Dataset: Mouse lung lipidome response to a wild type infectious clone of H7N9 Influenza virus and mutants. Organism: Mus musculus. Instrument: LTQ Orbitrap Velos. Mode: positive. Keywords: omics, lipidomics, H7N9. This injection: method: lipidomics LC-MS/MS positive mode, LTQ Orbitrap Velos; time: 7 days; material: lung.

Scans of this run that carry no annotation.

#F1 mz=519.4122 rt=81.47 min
501.3712 = 100 / 461.3626 = 21 / 502.3937 = 17 / 459.3551 = 15 / 445.3234 = 10 / 460.5330 = 10 / 483.5290 = 9 / 503.1251 = 8 / 389.2584 = 7 / 443.3679 = 7 / 447.4074 = 6 / 420.3980 = 6 / 474.3642 = 6 / 477.5239 = 5 / 195.1989 = 5 / 313.2257 = 5 / 255.1189 = 4 / 419.3843 = 4 / 473.4026 = 4 / 387.2933 = 4 / 373.1641 = 4 / 281.1076 = 4 / 123.0569 = 4 / 458.7415 = 4 / 181.1128 = 4 / 475.4853 = 4 / 283.2559 = 4 / 211.1033 = 3

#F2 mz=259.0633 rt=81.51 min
217.1004 = 100 / 241.2050 = 71 / 242.1671 = 70 / 199.2105 = 48 / 157.0056 = 33 / 213.0348 = 25 / 175.1093 = 22 / 197.1201 = 18 / 215.2066 = 17 / 185.0218 = 14 / 201.1439 = 12 / 216.1225 = 12 / 203.2089 = 12 / 177.1333 = 10 / 183.0930 = 10 / 218.1822 = 10 / 227.2585 = 10 / 231.2312 = 10 / 211.0855 = 9 / 161.0403 = 9 / 171.1906 = 8 / 151.1704 = 7 / 249.1723 = 7 / 179.0628 = 7 / 129.1665 = 7 / 173.1845 = 6 / 167.1992 = 5 / 244.0945 = 5

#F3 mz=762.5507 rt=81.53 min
663.5195 = 100 / 184.0605 = 40 / 607.4684 = 8 / 744.7277 = 5 / 577.6825 = 4 / 664.4618 = 3 / 702.5431 = 3 / 621.4015 = 2 / 743.8623 = 2

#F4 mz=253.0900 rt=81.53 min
168.9830 = 100 / 108.9260 = 44 / 211.0295 = 23 / 132.9622 = 17 / 126.9364 = 11 / 195.0349 = 7 / 116.9674 = 5 / 150.9728 = 4 / 235.1658 = 4 / 100.1117 = 4 / 109.1006 = 3 / 217.1574 = 3 / 195.0997 = 3 / 95.0852 = 3 / 149.1318 = 3 / 179.0671 = 2 / 193.1581 = 2 / 123.0801 = 2 / 235.1276 = 2

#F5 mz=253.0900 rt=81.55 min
210.9846 = 100 / 235.1128 = 61 / 194.9626 = 25 / 217.1145 = 12 / 193.0324 = 12 / 207.1722 = 8 / 168.9461 = 7 / 123.0654 = 5 / 151.1728 = 3 / 210.2086 = 3 / 225.0637 = 2 / 179.0074 = 2 / 197.0457 = 2 / 236.1207 = 2 / 97.1227 = 2

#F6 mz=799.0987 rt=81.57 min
739.6592 = 100 / 781.7518 = 57 / 780.7299 = 35 / 740.6646 = 35 / 183.9963 = 25 / 755.6958 = 17 / 738.9585 = 17 / 657.7334 = 16 / 605.1505 = 13 / 429.0869 = 12 / 763.6709 = 12 / 411.1313 = 11 / 754.8594 = 9 / 617.2716 = 7 / 756.6757 = 7 / 741.6426 = 7 / 725.1077 = 7 / 615.7562 = 7 / 481.3033 = 7 / 725.9275 = 6 / 710.5792 = 6 / 753.7841 = 6 / 668.6697 = 6 / 427.1439 = 6 / 737.8328 = 5 / 658.6349 = 5 / 547.5765 = 5 / 765.0714 = 5

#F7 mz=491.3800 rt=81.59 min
473.4006 = 100 / 431.3996 = 23 / 474.3850 = 18 / 455.3734 = 17 / 403.2437 = 16 / 433.4057 = 13 / 449.8335 = 12 / 435.3605 = 12 / 391.2541 = 9 / 417.2970 = 9 / 392.3461 = 8 / 446.4025 = 7 / 447.4568 = 6 / 482.8489 = 6 / 305.2482 = 5 / 329.2942 = 5 / 333.2147 = 5 / 428.2545 = 4 / 429.3997 = 4 / 445.4835 = 4 / 463.5649 = 4 / 379.2411 = 4 / 361.3583 = 4 / 271.0557 = 4 / 193.0845 = 3 / 407.3425 = 3 / 387.2758 = 3 / 279.2981 = 3

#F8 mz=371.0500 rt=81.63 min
195.0347 = 100 / 116.9674 = 15 / 329.0056 = 12 / 310.9952 = 11 / 268.9482 = 8 / 371.0526 = 6 / 353.0419 = 4 / 159.0139 = 3 / 192.8962 = 2 / 118.9830 = 2

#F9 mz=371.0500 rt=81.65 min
355.0538 = 100 / 328.9758 = 92 / 259.1376 = 36 / 353.1476 = 31 / 195.0247 = 21 / 310.9723 = 14 / 241.1450 = 13 / 129.0118 = 12 / 146.9628 = 10 / 352.2454 = 9 / 294.9296 = 8 / 354.3751 = 7 / 283.0403 = 6 / 313.1271 = 5 / 268.2436 = 4 / 255.1567 = 4 / 269.0221 = 4 / 335.2476 = 3 / 297.1979 = 3 / 239.1798 = 3 / 355.9854 = 3 / 111.0245 = 3 / 161.0740 = 3 / 325.3406 = 3 / 237.0622 = 2 / 282.1738 = 2 / 253.0153 = 2 / 211.1026 = 2

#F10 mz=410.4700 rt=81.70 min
392.3075 = 100 / 216.9932 = 71 / 393.4071 = 62 / 350.1958 = 26 / 369.1958 = 15 / 365.3129 = 12 / 311.2803 = 12 / 352.2766 = 11 / 374.3205 = 9 / 280.3204 = 8 / 364.3282 = 8 / 347.1368 = 8 / 351.4113 = 7 / 279.2020 = 6 / 368.0873 = 6 / 376.3814 = 6 / 353.3919 = 5 / 322.3391 = 5 / 298.3178 = 5 / 336.3303 = 5 / 123.1198 = 5

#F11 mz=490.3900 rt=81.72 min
472.4228 = 100 / 391.3357 = 95 / 473.3535 = 61 / 445.4131 = 37 / 455.2415 = 30 / 430.4000 = 16 / 454.2203 = 15 / 432.4406 = 14 / 416.4879 = 11 / 447.5126 = 11 / 482.0054 = 11 / 307.2855 = 10 / 431.2057 = 9 / 448.3043 = 8 / 360.3688 = 8 / 427.4207 = 7 / 123.1379 = 7 / 283.1960 = 7 / 471.4536 = 7 / 359.4285 = 6 / 450.0373 = 6 / 413.1445 = 6 / 439.2936 = 5 / 397.1252 = 5 / 444.2934 = 5 / 446.3391 = 5 / 433.2887 = 5 / 357.1326 = 5

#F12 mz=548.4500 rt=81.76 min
530.5351 = 100 / 531.4296 = 63 / 449.3312 = 61 / 490.4682 = 27 / 529.6344 = 26 / 488.5155 = 25 / 448.4628 = 19 / 418.3040 = 17 / 503.4955 = 15 / 489.4816 = 14 / 512.5313 = 13 / 306.2511 = 12 / 475.4157 = 12 / 305.1635 = 12 / 461.3413 = 10 / 504.5233 = 9 / 447.5161 = 9 / 474.3725 = 9 / 513.2665 = 8 / 491.4914 = 8 / 505.3831 = 7 / 493.3252 = 7 / 341.3761 = 7 / 463.4400 = 7 / 471.4128 = 6 / 453.1647 = 6 / 390.2897 = 6 / 486.4695 = 6

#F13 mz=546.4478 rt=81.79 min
447.3720 = 100 / 529.4456 = 19 / 528.4950 = 16 / 446.4887 = 5 / 448.2744 = 4 / 527.7001 = 3 / 488.4389 = 3 / 501.2727 = 2 / 510.5348 = 2 / 490.4852 = 2 / 289.2096 = 2

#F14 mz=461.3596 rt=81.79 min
149.0225 = 100 / 255.1185 = 10 / 387.1695 = 10 / 100.1117 = 8 / 123.0411 = 4 / 181.0824 = 4 / 389.2491 = 4 / 269.1339 = 4 / 195.0299 = 4 / 329.1657 = 3 / 175.1658 = 3 / 183.0639 = 3 / 101.0993 = 3 / 265.9444 = 3 / 158.8494 = 2 / 102.8799 = 2 / 101.1141 = 2 / 94.0462 = 2

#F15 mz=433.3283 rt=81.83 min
289.1082 = 100 / 275.0950 = 86 / 141.0621 = 62 / 127.0539 = 56 / 320.9081 = 44 / 322.8952 = 36 / 85.0894 = 29 / 415.3758 = 25 / 293.2349 = 23 / 307.2306 = 22 / 148.9545 = 15 / 99.0690 = 14 / 318.9711 = 8 / 210.9996 = 7 / 416.2376 = 5 / 373.3510 = 5 / 345.1979 = 4 / 324.0168 = 4 / 287.6923 = 4 / 275.7011 = 4 / 209.0111 = 3 / 322.0765 = 3 / 414.4738 = 3 / 375.2923 = 3 / 397.3265 = 3 / 387.3486 = 3 / 327.2089 = 2 / 274.0173 = 2

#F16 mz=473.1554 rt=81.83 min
195.0350 = 100 / 237.0817 = 40 / 116.9673 = 17 / 103.0750 = 15 / 417.2171 = 13 / 361.1561 = 12 / 267.1215 = 6 / 100.1119 = 4 / 341.1547 = 4 / 123.0409 = 4 / 281.1364 = 4 / 253.1411 = 3 / 209.0779 = 3 / 325.1593 = 3 / 313.1623 = 2 / 255.1162 = 2 / 181.0832 = 2 / 134.9772 = 2 / 104.0787 = 2 / 131.8534 = 2

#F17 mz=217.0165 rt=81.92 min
199.1097 = 100 / 157.0523 = 87 / 173.1001 = 58 / 175.9412 = 47 / 154.9836 = 38 / 158.0458 = 29 / 175.1470 = 26 / 147.1413 = 19 / 200.0553 = 19 / 133.0831 = 11 / 111.0754 = 10 / 143.1332 = 9 / 173.9190 = 9 / 114.9983 = 8 / 161.0845 = 8 / 189.0361 = 8 / 123.1114 = 6 / 129.0902 = 6 / 99.0988 = 5 / 121.1077 = 5 / 112.0645 = 5 / 183.2101 = 5 / 88.9995 = 4 / 83.0629 = 4 / 97.1071 = 4 / 156.0610 = 4 / 185.1301 = 3 / 119.0748 = 3

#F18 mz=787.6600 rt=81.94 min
184.0337 = 100 / 769.7535 = 40 / 727.6534 = 10 / 729.6826 = 9 / 768.9287 = 8 / 728.5137 = 5 / 751.8391 = 4 / 392.2974 = 4 / 657.5568 = 4 / 713.7677 = 4 / 770.7968 = 3 / 699.6870 = 3 / 393.3351 = 3 / 185.1230 = 3 / 646.6191 = 2 / 744.7509 = 2 / 687.6720 = 2 / 325.2066 = 2 / 647.6666 = 2

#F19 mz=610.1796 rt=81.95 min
285.0081 = 100 / 355.0677 = 77 / 221.0830 = 52 / 149.0439 = 47 / 299.0601 = 42 / 281.0497 = 33 / 283.2616 = 28 / 239.0934 = 27 / 400.9823 = 24 / 418.9932 = 17 / 344.9742 = 15 / 266.9975 = 13 / 167.0545 = 11 / 225.0413 = 8 / 100.1116 = 7 / 268.9767 = 7 / 255.2309 = 5 / 415.0335 = 5 / 326.9623 = 4 / 147.0654 = 3 / 311.2926 = 3 / 341.0146 = 2

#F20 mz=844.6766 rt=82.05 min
184.0208 = 100 / 826.8416 = 36 / 659.7825 = 12 / 393.0768 = 10 / 185.0031 = 7 / 786.9047 = 5 / 784.8038 = 5 / 827.7185 = 4 / 703.7446 = 4 / 800.3850 = 2 / 783.0150 = 2 / 801.6240 = 2

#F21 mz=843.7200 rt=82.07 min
183.9739 = 100 / 825.8148 = 67 / 783.8156 = 13 / 758.6227 = 13 / 393.1521 = 13 / 826.8873 = 11 / 785.6948 = 8 / 807.8065 = 7 / 784.7501 = 7 / 697.6212 = 4 / 394.1284 = 4 / 184.9043 = 4 / 559.5763 = 3 / 713.5082 = 3 / 781.8457 = 3 / 658.6918 = 3 / 755.9412 = 3 / 756.5499 = 3 / 797.7709 = 3 / 650.2466 = 3 / 769.2328 = 2 / 769.9536 = 2 / 809.9624 = 2 / 765.7863 = 2 / 645.7512 = 2 / 579.7284 = 2 / 814.3645 = 2 / 671.8429 = 2

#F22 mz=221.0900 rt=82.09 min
221.0863 = 100 / 118.9830 = 77 / 161.0296 = 48 / 179.0401 = 17 / 104.9674 = 9 / 116.9674 = 6 / 132.9985 = 5 / 102.9518 = 3 / 160.9257 = 2 / 90.9519 = 2 / 136.9933 = 2

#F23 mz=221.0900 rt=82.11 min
203.1688 = 100 / 161.0676 = 41 / 163.1339 = 23 / 179.1307 = 23 / 175.1365 = 21 / 193.2472 = 14 / 165.0821 = 12 / 147.0914 = 9 / 185.1173 = 7 / 109.0221 = 6 / 204.0759 = 6 / 177.0645 = 5 / 111.1083 = 5 / 149.0903 = 4 / 164.1618 = 4 / 130.9802 = 3 / 135.1165 = 3 / 202.2072 = 2

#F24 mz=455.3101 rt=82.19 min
437.4026 = 100 / 438.2935 = 32 / 325.1599 = 32 / 395.2881 = 29 / 267.0852 = 23 / 397.3265 = 19 / 315.1806 = 16 / 436.4996 = 16 / 381.3484 = 16 / 356.3371 = 16 / 383.2217 = 13 / 209.0919 = 12 / 341.2740 = 12 / 329.2024 = 12 / 223.0597 = 11 / 367.2890 = 10 / 399.1844 = 10 / 419.3947 = 10 / 185.0534 = 9 / 122.9832 = 9 / 323.2789 = 9 / 309.2375 = 9 / 237.1462 = 8 / 337.2325 = 8 / 261.0621 = 8 / 355.4295 = 7 / 310.2440 = 7 / 348.8194 = 6

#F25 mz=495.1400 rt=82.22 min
259.0384 = 100 / 439.2052 = 41 / 477.3804 = 11 / 476.4878 = 6 / 435.3200 = 5 / 449.3688 = 3 / 450.3618 = 3 / 437.3904 = 3 / 478.3705 = 3 / 459.5234 = 2

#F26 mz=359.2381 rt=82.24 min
341.2439 = 100 / 299.1935 = 31 / 342.3210 = 26 / 314.2450 = 19 / 271.1263 = 17 / 317.1165 = 11 / 303.2834 = 10 / 301.2606 = 10 / 247.1245 = 9 / 241.1388 = 8 / 255.1330 = 7 / 281.8465 = 7 / 229.1641 = 6 / 275.2534 = 6 / 211.1021 = 6 / 133.0079 = 5 / 197.1096 = 5 / 316.2969 = 5 / 179.2106 = 5 / 111.0832 = 5 / 315.3349 = 5 / 155.0495 = 5 / 100.1129 = 5 / 213.1770 = 5 / 209.1415 = 5 / 263.2687 = 5 / 249.2549 = 5 / 163.0778 = 5

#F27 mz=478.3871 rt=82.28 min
433.3214 = 100 / 460.3831 = 27 / 461.2333 = 21 / 418.3786 = 6 / 420.3634 = 5 / 379.3501 = 3 / 371.2851 = 3 / 434.2267 = 3 / 442.4258 = 3 / 419.3904 = 2

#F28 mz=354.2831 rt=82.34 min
103.0353 = 100 / 175.0701 = 70 / 337.2187 = 31 / 336.3926 = 7

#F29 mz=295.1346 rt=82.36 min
237.0568 = 100 / 277.2000 = 95 / 206.9977 = 33 / 235.1090 = 15 / 278.1788 = 9 / 249.1356 = 9 / 149.1001 = 9 / 221.0755 = 8 / 259.1649 = 7 / 123.0200 = 7 / 177.0995 = 6 / 267.1940 = 6 / 253.1931 = 6 / 137.1172 = 5 / 276.2472 = 4 / 238.1053 = 4 / 139.0443 = 4 / 179.0419 = 4 / 109.1468 = 3 / 263.1965 = 3 / 157.0710 = 3 / 225.1012 = 3 / 159.1131 = 3 / 193.1602 = 3 / 135.0098 = 3 / 252.1716 = 3 / 141.0927 = 3 / 222.1182 = 3

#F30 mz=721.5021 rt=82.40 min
703.5074 = 100 / 184.0150 = 56 / 661.5549 = 46 / 591.4374 = 25 / 647.4904 = 24 / 623.6512 = 22 / 704.5948 = 22 / 663.4521 = 21 / 675.5756 = 14 / 185.1269 = 14 / 517.4399 = 12 / 531.4170 = 12 / 578.6334 = 12 / 677.4113 = 11 / 559.6234 = 11 / 597.5516 = 11 / 469.4753 = 10 / 605.4973 = 10 / 515.3937 = 10 / 563.5195 = 10 / 589.4332 = 10 / 547.4050 = 10 / 685.6179 = 9 / 580.9872 = 9 / 309.2241 = 9 / 533.5077 = 9 / 539.4760 = 8 / 279.2605 = 8

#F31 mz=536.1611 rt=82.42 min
299.0602 = 100 / 281.0497 = 78 / 149.0441 = 62 / 415.0345 = 38 / 344.9744 = 26 / 359.0265 = 17 / 167.0545 = 14 / 417.8553 = 13 / 221.0830 = 12 / 223.0623 = 11 / 341.0157 = 10 / 476.8673 = 10 / 326.9636 = 7 / 239.0936 = 6 / 100.1116 = 6 / 225.0412 = 5 / 147.0649 = 4 / 320.9175 = 4 / 355.0677 = 3 / 358.8419 = 3

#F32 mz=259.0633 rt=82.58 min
241.0916 = 100 / 217.0708 = 56 / 242.1938 = 40 / 199.2457 = 25 / 189.0943 = 14 / 185.2068 = 14 / 187.1925 = 13 / 201.2014 = 11 / 111.1191 = 10 / 231.2523 = 8 / 173.0946 = 8 / 214.1063 = 8 / 133.9430 = 8 / 171.2059 = 7 / 161.1045 = 7 / 215.1646 = 6 / 213.1509 = 6 / 230.1669 = 6 / 176.1134 = 6 / 175.0373 = 5 / 188.1483 = 5 / 227.2559 = 5 / 200.1963 = 5 / 137.1474 = 5 / 177.0569 = 4 / 153.1410 = 4 / 91.0993 = 4 / 182.1534 = 4

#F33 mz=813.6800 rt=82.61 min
184.0034 = 100 / 795.8324 = 27 / 628.5980 = 25 / 795.1196 = 6 / 753.7078 = 5 / 755.7563 = 4 / 673.6421 = 4 / 728.6152 = 3 / 627.6668 = 3 / 184.9046 = 3 / 754.7450 = 3 / 619.1031 = 2

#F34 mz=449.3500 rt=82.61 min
449.3531 = 100 / 150.0254 = 13 / 123.1168 = 11 / 149.0222 = 11 / 431.3173 = 10 / 100.1118 = 8 / 109.1005 = 8 / 111.1163 = 6 / 335.2147 = 6 / 293.3668 = 5 / 178.0915 = 5 / 158.1482 = 5

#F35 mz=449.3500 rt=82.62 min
291.1523 = 100 / 290.1743 = 77 / 141.0723 = 77 / 431.4738 = 71 / 142.1174 = 70 / 289.1915 = 39 / 308.1717 = 25 / 389.3111 = 24 / 309.2023 = 24 / 85.1084 = 22 / 99.1144 = 17 / 143.1041 = 17 / 433.2259 = 15 / 432.4507 = 13 / 391.3829 = 12 / 307.2224 = 11 / 86.0694 = 10 / 430.7419 = 10 / 361.3356 = 9 / 413.4113 = 7 / 150.0921 = 6 / 149.0313 = 6 / 375.3362 = 5 / 349.2786 = 5 / 263.2745 = 5 / 333.2872 = 3 / 373.2955 = 3 / 151.0784 = 3

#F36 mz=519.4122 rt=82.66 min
501.5045 = 100 / 502.4138 = 28 / 459.4589 = 25 / 461.3729 = 19 / 500.7630 = 16 / 503.2401 = 14 / 483.4620 = 14 / 474.4385 = 13 / 445.3836 = 11 / 255.2171 = 11 / 313.2636 = 10 / 431.3996 = 9 / 281.1609 = 9 / 443.3254 = 9 / 475.3653 = 8 / 389.3514 = 8 / 420.4304 = 8 / 387.2118 = 7 / 477.4237 = 7 / 357.2743 = 6 / 463.5460 = 6 / 195.1690 = 5 / 371.4055 = 5 / 458.7300 = 5 / 473.4666 = 5 / 283.2594 = 5 / 137.1316 = 5 / 447.5131 = 5

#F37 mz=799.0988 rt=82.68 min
739.6442 = 100 / 740.6906 = 50 / 781.8273 = 49 / 780.6940 = 42 / 755.7758 = 26 / 657.7034 = 26 / 741.6626 = 17 / 184.0103 = 17 / 605.0187 = 15 / 429.0871 = 14 / 782.7256 = 11 / 763.0088 = 10 / 525.4849 = 10 / 756.6870 = 9 / 763.8495 = 8 / 738.7152 = 8 / 551.4579 = 7 / 710.8287 = 6 / 658.7328 = 6 / 669.5333 = 6 / 735.7058 = 6 / 524.5505 = 6 / 571.4806 = 6 / 593.5974 = 6 / 627.7560 = 6 / 699.7251 = 5 / 617.2502 = 5 / 615.5763 = 5

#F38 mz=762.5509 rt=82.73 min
663.4897 = 100 / 183.9971 = 38 / 607.5829 = 8 / 744.7651 = 8 / 577.5449 = 5 / 664.2772 = 5 / 702.6298 = 3 / 745.7076 = 3 / 743.9181 = 3 / 184.8853 = 2

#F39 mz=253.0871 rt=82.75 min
211.0258 = 100 / 235.2043 = 55 / 195.0726 = 22 / 193.1489 = 16 / 217.1841 = 11 / 207.1616 = 10 / 168.9609 = 9 / 236.2561 = 4 / 197.1389 = 3 / 194.0630 = 3 / 195.9841 = 3 / 165.2075 = 2 / 179.1043 = 2

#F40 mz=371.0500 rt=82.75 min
195.0347 = 100 / 116.9674 = 14 / 329.0055 = 11 / 310.9951 = 11 / 268.9482 = 8 / 371.0524 = 5 / 353.0415 = 4 / 159.0139 = 3 / 192.8962 = 2 / 355.0682 = 2

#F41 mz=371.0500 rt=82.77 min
355.0923 = 100 / 329.0213 = 88 / 259.1503 = 45 / 353.2629 = 31 / 195.0257 = 14 / 129.0267 = 11 / 241.1585 = 11 / 310.9409 = 10 / 147.0284 = 10 / 354.4059 = 8 / 352.3025 = 7 / 295.0661 = 7 / 268.3336 = 7 / 283.1434 = 6 / 269.1368 = 5 / 111.0935 = 3 / 313.1613 = 3 / 282.1852 = 3 / 255.1555 = 3 / 329.8575 = 2 / 297.1826 = 2 / 237.1036 = 2 / 309.3537 = 2

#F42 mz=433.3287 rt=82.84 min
275.0866 = 100 / 289.0929 = 97 / 141.0720 = 65 / 127.0759 = 63 / 320.9339 = 61 / 322.9355 = 37 / 293.1409 = 35 / 307.1820 = 29 / 415.3479 = 26 / 148.9382 = 19 / 99.0897 = 17 / 416.2335 = 7 / 318.9890 = 6 / 211.0048 = 5 / 208.9919 = 4 / 373.2311 = 4 / 322.0853 = 4 / 239.0831 = 3 / 375.2276 = 3 / 371.3351 = 2 / 345.1710 = 2

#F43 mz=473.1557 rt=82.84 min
195.0347 = 100 / 237.0815 = 36 / 116.9673 = 17 / 417.2152 = 15 / 103.0750 = 12 / 361.1554 = 10 / 267.1178 = 8 / 100.1117 = 5 / 296.9398 = 4 / 123.0407 = 4 / 255.1181 = 4 / 325.1597 = 3 / 341.1544 = 3 / 209.0777 = 2 / 305.0883 = 2 / 184.9840 = 2 / 181.0829 = 2 / 313.1618 = 2 / 134.9791 = 2

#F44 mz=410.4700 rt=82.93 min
392.2891 = 100 / 216.9577 = 97 / 393.3606 = 41 / 350.3413 = 24 / 374.2374 = 18 / 100.1074 = 14 / 369.0870 = 13 / 352.2769 = 13 / 351.1491 = 12 / 365.3431 = 11 / 123.0246 = 8 / 311.0657 = 8 / 279.2541 = 7 / 353.1894 = 7 / 164.0931 = 7 / 280.1527 = 6 / 325.1942 = 6 / 336.2753 = 6 / 278.1945 = 5

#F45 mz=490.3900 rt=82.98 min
472.4381 = 100 / 391.3275 = 89 / 473.3924 = 79 / 445.4020 = 57 / 430.3568 = 27 / 455.2242 = 25 / 427.4714 = 20 / 471.5000 = 16 / 454.2123 = 12 / 402.1792 = 11 / 444.2833 = 10 / 450.0898 = 9 / 448.4418 = 9 / 432.1970 = 9 / 433.4808 = 9 / 405.0858 = 9 / 446.4356 = 8 / 406.2220 = 8 / 371.3852 = 8 / 169.1414 = 8 / 401.3030 = 7 / 360.3559 = 7 / 396.3445 = 7 / 439.4365 = 7 / 195.0572 = 6 / 428.3423 = 6 / 153.1314 = 6 / 453.0046 = 6

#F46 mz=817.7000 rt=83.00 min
183.9961 = 100 / 799.6564 = 47 / 185.0111 = 19 / 757.7770 = 10 / 759.6417 = 9 / 800.5742 = 7 / 677.7124 = 7 / 632.7055 = 6 / 743.6038 = 6 / 186.0890 = 5 / 758.6887 = 5 / 583.3726 = 3 / 771.6583 = 3 / 713.8285 = 2 / 623.2098 = 2 / 676.8610 = 2 / 772.7986 = 2

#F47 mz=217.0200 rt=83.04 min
157.0611 = 100 / 199.0775 = 75 / 176.0461 = 46 / 173.1496 = 44 / 155.0621 = 42 / 157.9867 = 22 / 175.1068 = 18 / 133.0857 = 14 / 161.1423 = 12 / 147.1330 = 9 / 200.0853 = 8 / 109.0446 = 7 / 143.0954 = 6 / 111.9398 = 6 / 156.1323 = 6 / 197.9870 = 6 / 181.0568 = 6 / 189.2059 = 5 / 135.0370 = 5 / 111.0447 = 5 / 164.1896 = 4 / 125.0087 = 4 / 95.0549 = 4 / 159.1247 = 3 / 185.1422 = 3 / 174.1282 = 2 / 183.0404 = 2 / 172.1339 = 2

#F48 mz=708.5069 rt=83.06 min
551.3245 = 100 / 607.3878 = 68 / 495.2632 = 60 / 184.0721 = 34 / 514.8858 = 22 / 663.4483 = 13 / 622.8046 = 11 / 448.8031 = 10 / 540.8837 = 9 / 185.0760 = 8 / 542.8779 = 7 / 516.9005 = 6 / 558.9489 = 6 / 532.8978 = 5 / 100.1117 = 5 / 186.0771 = 3 / 439.2027 = 3 / 133.0849 = 3 / 550.9111 = 2 / 233.1892 = 2 / 430.7945 = 2

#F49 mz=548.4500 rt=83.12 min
530.4930 = 100 / 531.4207 = 53 / 449.3873 = 28 / 488.3903 = 17 / 475.5205 = 15 / 490.4905 = 14 / 418.3105 = 12 / 306.1120 = 12 / 489.3492 = 10 / 512.4106 = 9 / 305.2014 = 8 / 513.2338 = 8 / 448.4331 = 7 / 417.4192 = 7 / 461.4113 = 6 / 474.4517 = 6 / 538.9615 = 5 / 403.3803 = 5 / 502.6658 = 5 / 447.4041 = 5 / 505.3603 = 5 / 532.3599 = 4 / 472.3462 = 4 / 503.3810 = 4 / 467.3403 = 4 / 195.1585 = 4 / 419.2986 = 4 / 486.4871 = 4

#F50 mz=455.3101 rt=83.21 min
437.3586 = 100 / 438.3363 = 33 / 395.3267 = 31 / 329.2952 = 27 / 397.3494 = 25 / 325.2427 = 24 / 381.3589 = 22 / 399.3314 = 19 / 209.1044 = 19 / 367.3192 = 18 / 410.3987 = 18 / 267.1714 = 17 / 315.2799 = 15 / 419.4196 = 14 / 197.1252 = 13 / 307.2896 = 12 / 265.2165 = 10 / 219.0792 = 10 / 211.1978 = 9 / 411.2796 = 8 / 323.2233 = 8 / 251.1963 = 7 / 337.3400 = 7 / 447.0797 = 7 / 295.2160 = 7 / 339.1637 = 7 / 226.9104 = 7 / 239.2344 = 6

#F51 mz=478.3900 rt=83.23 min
433.3430 = 100 / 461.2823 = 24 / 460.4826 = 21 / 371.1350 = 5 / 420.3201 = 4 / 434.3373 = 3 / 418.3399 = 3 / 415.2774 = 3 / 442.5144 = 2 / 419.3365 = 2
